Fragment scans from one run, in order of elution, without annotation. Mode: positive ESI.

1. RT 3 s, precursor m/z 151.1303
93.054 64
94.064 60
99.966 66
99.982 25
101.888 39
110.011 55
114.856 49
115.116 24
120.083 56
122.019 70
131.962 40
132.001 40
132.083 65
134.094 193
135.104 999
136.108 117
136.949 33
151.130 99

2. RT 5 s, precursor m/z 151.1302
106.062 63
107.083 39
110.006 32
110.973 34
115.058 40
115.959 35
120.080 131
128.984 33
130.965 28
132.001 66
132.081 34
134.096 330
135.104 999
136.105 121
137.116 27
149.101 28
149.120 34
151.130 201

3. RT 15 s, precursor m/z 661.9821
364.341 25
374.808 23
375.190 33
413.045 29
507.493 29
572.825 30
578.847 29
582.708 24
592.709 21
602.015 28
615.849 36
616.941 23
626.797 22
636.099 36
641.012 48
658.907 26
659.982 999
661.979 110

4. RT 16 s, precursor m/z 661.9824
186.915 40
198.141 36
213.000 41
250.939 38
387.878 41
404.767 37
432.725 47
478.966 43
479.924 44
511.788 44
540.814 38
564.836 37
568.812 40
622.038 39
641.012 41
659.983 999
660.075 75
661.982 125

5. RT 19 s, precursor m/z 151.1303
91.932 28
94.063 24
102.050 21
103.042 27
106.063 52
117.997 29
118.065 22
120.081 104
121.082 28
122.098 25
133.089 25
134.095 234
134.124 25
135.103 999
136.107 134
137.100 25
148.112 37
151.130 194

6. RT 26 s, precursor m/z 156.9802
98.982 78
110.977 52
114.027 88
127.086 128
128.088 121
133.015 111
138.004 90
138.974 98
147.009 227
155.081 999
156.979 80

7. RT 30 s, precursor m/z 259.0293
101.024 156
113.007 137
115.963 277
117.958 260
127.034 140
141.015 999
142.016 139
143.948 154
147.011 139
156.959 142
157.985 140
174.991 186
185.031 139
217.951 179
218.955 256
223.005 142
257.247 298
259.029 173

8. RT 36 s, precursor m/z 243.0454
110.975 162
125.070 298
138.972 104
154.072 111
156.980 136
158.990 125
162.112 122
174.989 206
181.095 999
182.098 226
185.012 109
198.029 111
201.975 106
202.986 201
207.147 118
221.876 122
225.033 106
230.116 125

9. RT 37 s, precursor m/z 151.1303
91.057 54
106.072 43
108.082 46
108.961 48
116.057 54
117.071 49
118.067 42
122.096 50
132.001 94
133.091 73
134.057 42
134.096 369
134.939 43
135.103 999
136.105 132
142.018 50
148.115 49
151.130 254

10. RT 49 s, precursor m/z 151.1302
93.073 41
100.990 80
108.992 49
110.007 70
115.040 67
119.072 52
120.080 273
121.091 45
126.022 59
132.001 46
134.098 354
135.103 999
136.108 126
136.937 42
142.018 48
143.016 57
143.965 72
151.130 383

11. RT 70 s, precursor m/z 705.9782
289.227 87
323.237 98
374.977 84
525.174 93
540.003 93
562.011 84
598.986 80
602.027 150
622.023 100
622.062 100
639.853 80
642.973 95
644.014 999
645.021 357
646.018 105
650.413 107
666.977 82
705.972 369

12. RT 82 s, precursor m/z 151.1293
94.074 69
98.960 44
105.052 63
110.008 49
110.975 82
116.940 77
120.081 65
121.087 63
122.098 84
131.907 56
132.003 278
134.096 365
134.999 44
135.103 999
136.109 56
142.016 53
148.113 51
151.132 207

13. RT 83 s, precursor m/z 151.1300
111.979 51
117.059 59
119.070 41
120.079 55
121.085 60
124.992 48
126.067 52
129.987 66
130.983 39
132.004 100
133.006 54
134.097 510
135.104 999
136.079 48
136.106 161
138.034 69
149.123 50
151.128 145

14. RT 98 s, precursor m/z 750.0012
129.051 128
130.057 67
130.159 999
131.160 250
137.032 81
449.992 68
470.946 69
567.341 69
582.016 76
588.082 83
602.012 140
610.959 68
637.485 78
642.005 118
648.978 62
705.977 247
706.966 72
750.008 120

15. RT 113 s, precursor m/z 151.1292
110.008 100
112.007 79
120.079 247
122.096 87
130.017 63
132.005 162
134.096 446
134.941 75
135.104 999
136.107 277
151.131 287

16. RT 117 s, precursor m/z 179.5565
101.952 198
109.077 272
122.013 172
129.994 198
132.035 161
136.052 201
137.049 215
144.044 151
146.053 165
150.016 175
151.121 198
154.063 161
159.045 158
168.048 392
168.075 158
169.049 154
175.061 161
177.054 999

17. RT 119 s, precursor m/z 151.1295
95.077 184
110.005 141
111.994 196
115.054 172
116.975 190
117.071 199
120.077 224
120.969 135
124.013 169
128.988 147
132.004 251
134.097 641
135.105 999
135.168 135
136.104 490
146.028 196
148.106 156
151.127 748

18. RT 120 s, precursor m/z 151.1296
93.069 205
98.976 154
109.082 83
120.077 202
122.061 86
128.982 166
131.044 199
132.000 279
134.098 465
135.102 999
135.926 136
136.108 279
142.992 178
149.021 130
149.111 119
151.129 513

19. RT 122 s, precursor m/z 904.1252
279.040 33
279.193 42
283.104 275
301.841 45
332.970 57
372.032 40
418.230 38
492.921 45
503.837 38
548.086 37
552.400 37
564.889 37
644.010 999
645.013 247
646.010 36
648.993 43
666.998 37
723.006 42

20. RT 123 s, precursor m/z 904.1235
261.068 75
281.111 126
283.105 487
284.105 106
285.115 77
328.237 97
425.067 106
529.984 134
567.014 79
593.902 90
622.043 99
644.007 999
645.011 302
646.025 112
676.971 104
751.875 90
772.965 82
866.840 93

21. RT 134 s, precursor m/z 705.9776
338.190 136
395.970 113
455.976 109
514.782 103
540.967 157
559.867 107
562.021 117
582.020 124
582.027 176
602.013 341
604.243 134
622.013 182
623.443 134
624.024 107
644.009 999
645.015 325
665.996 113
705.977 341

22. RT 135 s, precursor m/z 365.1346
149.018 114
162.091 151
186.920 125
213.985 160
223.088 121
249.079 109
249.890 118
259.004 118
275.966 118
278.037 153
290.943 121
310.228 160
316.920 151
320.007 109
320.192 109
322.822 153
343.061 121
365.135 999

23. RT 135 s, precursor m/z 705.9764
188.955 94
249.988 92
388.886 111
410.009 117
441.366 135
470.730 113
487.488 111
497.003 148
518.026 109
520.905 100
562.002 98
602.023 351
622.025 105
624.025 111
642.000 133
644.007 999
645.005 174
705.985 500

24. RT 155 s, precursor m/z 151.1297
94.078 102
104.012 102
111.011 94
116.049 128
119.072 144
120.078 80
128.018 89
132.002 180
133.068 87
133.084 82
134.095 457
134.939 78
135.104 999
135.891 82
136.106 98
137.984 91
148.113 120
151.130 278

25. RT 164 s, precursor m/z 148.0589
94.063 91
106.001 174
106.064 91
120.047 90
120.082 86
122.094 75
124.012 168
128.979 90
130.969 83
132.000 75
134.098 601
135.104 999
135.974 64
136.976 72
140.950 104
142.018 103
144.132 67
145.056 99

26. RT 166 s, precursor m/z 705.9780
245.901 100
290.013 117
416.953 98
427.010 132
432.981 85
524.946 104
558.859 94
560.003 102
588.463 96
602.022 251
603.016 87
641.990 89
644.008 999
645.009 489
645.454 125
650.210 87
665.971 106
690.030 117

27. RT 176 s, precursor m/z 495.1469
142.939 112
219.945 111
252.062 89
337.967 91
341.014 145
375.197 150
376.119 107
383.223 96
388.005 116
395.182 114
401.263 111
406.819 102
420.112 100
432.898 111
470.212 94
471.188 107
481.080 127
495.146 999

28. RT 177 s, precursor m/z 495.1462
142.945 106
149.060 106
195.055 183
196.911 112
207.073 157
240.088 139
244.869 120
326.940 128
331.117 106
357.065 126
375.197 320
392.958 118
415.193 130
429.423 128
436.280 108
471.205 112
472.009 112
495.147 999

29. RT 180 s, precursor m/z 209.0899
93.065 79
103.026 71
103.053 305
104.055 113
120.080 999
121.083 198
131.051 66
146.064 76
146.960 69
149.061 134
163.084 91
164.135 82
166.086 392
167.013 76
169.036 73
176.981 72
178.905 69
181.134 80

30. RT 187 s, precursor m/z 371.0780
154.077 124
155.151 125
159.010 739
167.012 202
177.021 999
178.022 279
195.032 169
205.015 338
211.141 468
223.026 414
241.037 442
288.047 130
325.078 151
338.994 127
346.090 164
353.067 691
354.071 160
371.080 623

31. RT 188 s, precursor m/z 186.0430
103.012 177
103.054 999
104.062 142
105.070 412
105.933 119
112.016 627
121.022 885
122.022 109
125.059 122
130.027 635
131.046 168
134.053 117
141.045 185
149.059 177
150.048 217
159.011 530
177.022 887
178.025 247

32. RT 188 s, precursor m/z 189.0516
104.016 140
104.060 214
106.906 245
112.015 145
114.011 256
123.015 134
126.038 132
130.026 167
143.037 140
143.056 140
146.960 136
147.024 158
148.029 170
149.124 154
167.972 132
172.960 136
187.004 149
189.052 999

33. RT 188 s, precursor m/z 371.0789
125.997 66
132.101 61
159.011 481
161.049 93
177.021 999
195.032 296
200.023 64
205.017 305
211.144 318
223.027 211
241.035 196
251.017 93
288.044 91
325.074 96
335.054 68
353.066 396
354.072 94
371.078 607

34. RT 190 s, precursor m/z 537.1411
159.011 255
177.021 558
187.004 56
195.032 137
200.024 79
205.016 359
214.023 78
223.027 281
232.033 56
241.038 187
288.047 181
297.054 68
325.074 90
353.068 90
371.080 999
372.082 180
389.091 294
390.096 74

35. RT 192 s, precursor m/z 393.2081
149.024 121
174.033 85
177.030 105
188.912 77
193.992 89
228.907 88
243.191 80
266.293 81
288.172 81
330.994 77
339.011 93
340.093 76
349.122 170
350.999 115
352.977 77
360.012 90
369.988 86
393.207 999

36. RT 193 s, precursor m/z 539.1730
142.937 61
177.996 74
195.058 73
277.175 61
294.986 69
327.131 68
330.954 82
353.161 79
360.242 61
389.070 66
414.166 61
419.226 132
420.884 62
430.959 78
457.197 61
459.219 118
468.143 69
539.172 999

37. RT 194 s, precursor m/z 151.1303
93.069 55
110.004 70
110.973 87
118.066 121
119.072 53
120.081 256
120.097 84
121.940 80
132.003 202
134.096 444
135.103 999
136.105 127
136.128 84
148.113 55
149.069 92
151.130 420

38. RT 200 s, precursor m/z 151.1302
106.066 52
107.087 69
110.977 80
111.011 55
120.081 179
121.087 74
122.022 57
123.037 93
128.016 85
128.986 67
132.005 78
133.036 76
134.095 524
135.104 999
136.106 206
140.061 86
148.109 72
151.128 406

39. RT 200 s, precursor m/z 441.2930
140.035 99
153.113 101
189.024 101
196.051 87
224.994 117
233.126 999
234.130 117
237.032 89
251.137 146
292.061 84
295.195 101
303.119 99
313.190 108
324.222 89
331.218 93
373.049 110
381.900 106
420.133 93

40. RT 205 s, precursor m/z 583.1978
162.990 80
173.065 82
204.973 80
237.069 85
289.011 92
294.890 97
331.951 90
349.966 87
395.088 97
415.954 92
463.263 242
464.248 105
486.004 87
494.044 94
509.980 80
535.989 92
543.637 118
583.198 999

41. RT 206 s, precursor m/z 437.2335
98.972 73
204.970 91
237.186 94
253.037 94
260.020 86
263.020 118
289.004 77
312.916 98
332.959 80
358.431 89
366.003 76
375.464 98
397.897 86
404.054 110
418.006 104
426.077 85
435.333 80
437.233 999

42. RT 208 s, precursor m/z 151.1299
88.012 56
93.073 63
94.040 58
95.077 57
103.052 55
107.070 59
109.071 66
110.973 59
119.070 69
120.083 214
122.094 61
128.027 72
132.003 66
134.096 400
135.102 999
136.108 82
148.111 61
151.129 313

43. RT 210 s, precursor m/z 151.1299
88.965 81
93.081 84
95.087 97
114.964 69
115.052 81
116.936 74
118.861 51
120.082 201
121.989 107
128.025 100
129.088 89
132.004 74
134.097 273
134.999 89
135.103 999
136.107 84
148.109 74
151.129 336

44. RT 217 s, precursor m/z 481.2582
158.927 76
203.040 59
270.967 59
311.007 98
314.121 64
318.993 63
325.039 71
331.957 79
334.912 70
341.051 65
356.944 70
375.190 62
397.084 68
429.035 75
451.453 67
460.142 88
461.172 72
481.260 999

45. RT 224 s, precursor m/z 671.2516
152.056 103
252.148 93
269.927 112
280.895 147
282.000 131
353.954 96
385.440 112
389.435 136
412.252 82
441.964 87
551.302 107
552.320 133
563.957 87
571.306 86
591.039 84
613.880 84
623.034 91
671.247 999

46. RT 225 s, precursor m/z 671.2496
257.942 164
282.077 174
293.143 129
343.253 157
361.009 142
389.427 157
416.234 139
423.939 124
427.965 134
441.864 157
479.903 169
488.077 159
551.283 144
558.013 139
580.788 132
641.005 147
669.514 127
671.249 999

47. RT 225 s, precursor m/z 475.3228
171.000 71
222.963 67
239.068 68
265.142 75
268.089 77
284.989 73
295.195 74
314.198 68
314.989 81
346.950 85
351.233 75
367.047 85
372.392 78
387.043 68
439.499 87
450.000 67
458.309 70
475.322 999

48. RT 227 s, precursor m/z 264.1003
123.050 79
129.058 77
136.005 73
160.049 71
169.101 85
177.021 70
180.033 69
189.141 79
190.060 79
191.062 72
198.052 70
199.061 83
200.061 72
209.120 71
222.041 78
227.119 72
229.070 106
264.101 999

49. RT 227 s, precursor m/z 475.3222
120.084 98
156.984 103
163.030 96
180.124 124
266.937 111
267.114 262
269.937 96
332.045 96
357.129 105
364.071 100
386.171 94
409.763 98
442.115 127
442.538 129
448.027 129
452.556 199
453.046 205
475.324 999

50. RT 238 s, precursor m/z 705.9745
292.000 152
324.229 136
395.005 108
402.859 154
404.943 110
431.075 154
493.014 121
577.402 110
582.043 119
602.025 139
622.043 114
642.914 141
643.938 114
644.006 999
645.004 198
685.016 114
689.058 110
705.977 297

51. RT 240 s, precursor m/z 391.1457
107.966 152
109.100 131
149.020 148
194.117 146
238.115 165
280.868 129
298.940 167
329.991 138
330.172 136
330.994 140
339.689 148
340.167 161
348.011 136
348.999 138
360.012 273
376.954 152
389.137 136
391.145 999

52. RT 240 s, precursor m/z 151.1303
100.988 81
104.006 99
118.060 97
119.076 76
120.080 172
122.061 80
126.013 106
130.014 93
132.003 150
133.004 77
134.095 525
135.004 74
135.104 999
135.138 73
136.106 218
138.162 95
149.057 92
151.130 379

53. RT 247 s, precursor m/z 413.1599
207.036 156
237.928 143
243.020 158
256.923 161
274.973 138
278.977 135
328.865 153
332.952 138
352.948 156
354.093 148
362.702 301
365.923 156
397.199 148
410.231 148
410.659 366
411.161 296
411.655 171
413.159 999

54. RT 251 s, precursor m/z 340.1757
207.036 166
212.933 150
214.053 160
257.000 163
257.913 195
267.916 156
297.075 176
302.004 202
313.204 146
315.049 146
323.241 185
324.186 192
328.071 146
329.088 146
338.101 143
338.147 146
338.264 195
340.175 999

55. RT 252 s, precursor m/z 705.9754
238.924 92
346.079 126
411.247 104
434.175 92
466.947 130
516.848 96
570.094 139
582.005 122
602.028 185
603.070 106
622.027 94
644.006 999
645.016 137
646.021 92
646.248 120
647.033 104
649.085 92
705.972 322

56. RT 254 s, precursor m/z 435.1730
114.102 125
168.987 125
173.060 157
204.942 122
212.933 148
246.104 134
251.131 120
266.144 125
322.990 131
346.072 155
349.226 143
384.199 293
384.706 171
386.883 122
421.480 148
432.665 125
433.151 161
435.174 999

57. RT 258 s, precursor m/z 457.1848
163.023 99
189.046 97
211.139 105
322.116 97
337.967 103
367.893 105
369.108 126
380.470 106
405.227 105
406.224 254
407.221 159
426.961 99
433.943 117
454.175 316
454.669 100
454.703 125
455.182 102
457.184 999

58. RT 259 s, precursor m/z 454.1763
173.985 281
195.147 276
214.047 281
240.909 300
291.925 304
310.958 290
319.975 309
359.185 319
402.013 285
403.207 304
403.738 328
406.215 999
406.718 614
407.223 319
415.508 347
417.990 300
452.113 309
454.178 847

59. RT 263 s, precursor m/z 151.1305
93.056 72
103.056 58
105.068 58
108.081 72
110.975 76
119.067 49
120.080 286
128.018 122
132.003 143
134.097 601
135.103 999
136.042 57
136.105 269
136.132 62
137.007 51
146.992 65
148.053 76
151.130 622

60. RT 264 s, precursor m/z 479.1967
189.048 101
233.069 90
313.126 205
341.007 92
363.008 90
365.900 85
373.211 96
386.030 100
418.385 92
428.226 240
429.732 89
436.176 90
476.190 308
476.538 90
476.690 337
477.194 98
477.685 98
479.199 999

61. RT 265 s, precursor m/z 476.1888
145.020 704
207.055 659
226.112 670
270.054 670
300.139 681
303.101 659
321.115 659
327.149 726
349.185 726
387.047 704
387.235 613
400.159 919
417.742 601
423.218 601
428.230 942
429.225 681
458.547 704
476.194 999

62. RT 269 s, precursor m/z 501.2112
163.030 115
211.145 133
229.081 103
255.986 128
269.107 98
293.160 110
334.064 101
414.206 101
416.088 110
450.242 360
450.749 107
459.235 108
462.267 96
462.742 103
467.024 100
498.199 150
499.204 94
501.212 999

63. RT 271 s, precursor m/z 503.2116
115.054 80
148.061 93
156.079 144
184.075 585
185.077 104
196.074 123
212.078 92
229.097 999
230.098 127
261.959 88
330.946 85
339.113 83
356.165 144
364.416 93
461.244 86
485.218 115
501.207 145
503.209 296

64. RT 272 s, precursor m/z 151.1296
108.082 45
110.007 131
119.067 65
120.038 47
120.083 133
121.043 52
121.083 81
122.063 44
124.010 47
130.014 40
132.007 32
134.096 318
135.104 999
136.111 212
137.108 53
148.991 61
149.064 50
151.131 242

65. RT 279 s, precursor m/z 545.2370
233.072 85
243.119 84
331.233 82
378.954 98
414.190 88
424.017 104
429.464 82
463.264 81
485.270 96
494.271 408
494.776 144
496.032 92
496.267 85
506.740 80
542.229 229
542.730 238
543.238 84
545.237 999

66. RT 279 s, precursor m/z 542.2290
187.002 215
196.074 190
207.064 209
209.022 193
251.078 177
321.120 190
324.118 177
356.895 187
382.861 174
413.931 180
451.961 205
494.221 212
494.269 471
494.764 449
495.283 171
500.127 212
502.248 250
542.225 999

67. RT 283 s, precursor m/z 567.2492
266.989 141
347.955 132
392.193 134
474.503 143
502.252 147
502.756 130
506.561 126
507.264 136
516.284 470
516.781 525
517.275 138
517.769 134
522.414 147
523.693 130
564.237 302
564.746 296
565.240 216
567.248 999

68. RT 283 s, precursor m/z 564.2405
218.098 183
233.091 171
251.081 151
256.955 156
278.103 175
318.936 175
405.195 163
443.962 151
503.265 151
506.301 158
513.792 158
516.280 999
516.779 470
517.292 295
524.260 180
524.765 185
540.194 161
564.237 468

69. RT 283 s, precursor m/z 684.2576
229.003 177
451.339 129
497.580 168
509.212 141
512.842 122
514.719 129
550.474 187
554.146 137
584.665 129
590.497 127
592.530 122
622.021 333
633.266 273
633.308 163
633.792 481
644.023 122
681.252 216
684.259 999

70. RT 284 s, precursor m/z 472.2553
153.125 127
161.982 185
169.072 130
174.069 132
192.882 151
217.100 127
246.998 160
250.019 134
278.106 130
307.015 167
318.932 137
327.098 158
365.306 176
398.993 137
461.256 327
469.248 188
469.746 162
472.256 999

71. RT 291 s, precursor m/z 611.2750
125.014 271
212.063 234
398.473 284
416.925 263
469.108 251
516.956 238
558.016 263
560.301 485
560.550 247
560.809 604
561.443 292
561.568 345
569.538 271
571.297 275
607.751 263
609.284 613
609.759 243
611.279 999

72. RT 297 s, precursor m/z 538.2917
150.133 118
249.931 112
264.950 107
283.895 118
320.174 141
395.123 123
397.044 134
398.433 107
411.029 111
446.029 109
451.027 109
465.511 129
475.058 109
481.958 103
506.942 103
513.284 154
527.288 107
538.289 999

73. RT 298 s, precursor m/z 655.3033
124.084 152
276.992 139
278.110 120
286.995 145
422.944 147
511.131 124
515.971 132
529.997 122
539.621 115
578.790 126
604.331 320
604.829 286
605.332 211
612.328 130
622.024 115
652.297 181
653.296 124
655.306 999

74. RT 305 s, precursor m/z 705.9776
221.142 76
255.996 116
340.038 95
414.928 122
417.990 76
437.020 95
460.885 87
474.039 95
571.720 90
583.602 113
602.011 146
605.482 80
639.954 111
644.009 999
644.201 87
645.013 185
686.980 88
705.972 225

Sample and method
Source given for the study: mixed oral bacterial isolates
MS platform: maXis
Material: biofilm extract
Data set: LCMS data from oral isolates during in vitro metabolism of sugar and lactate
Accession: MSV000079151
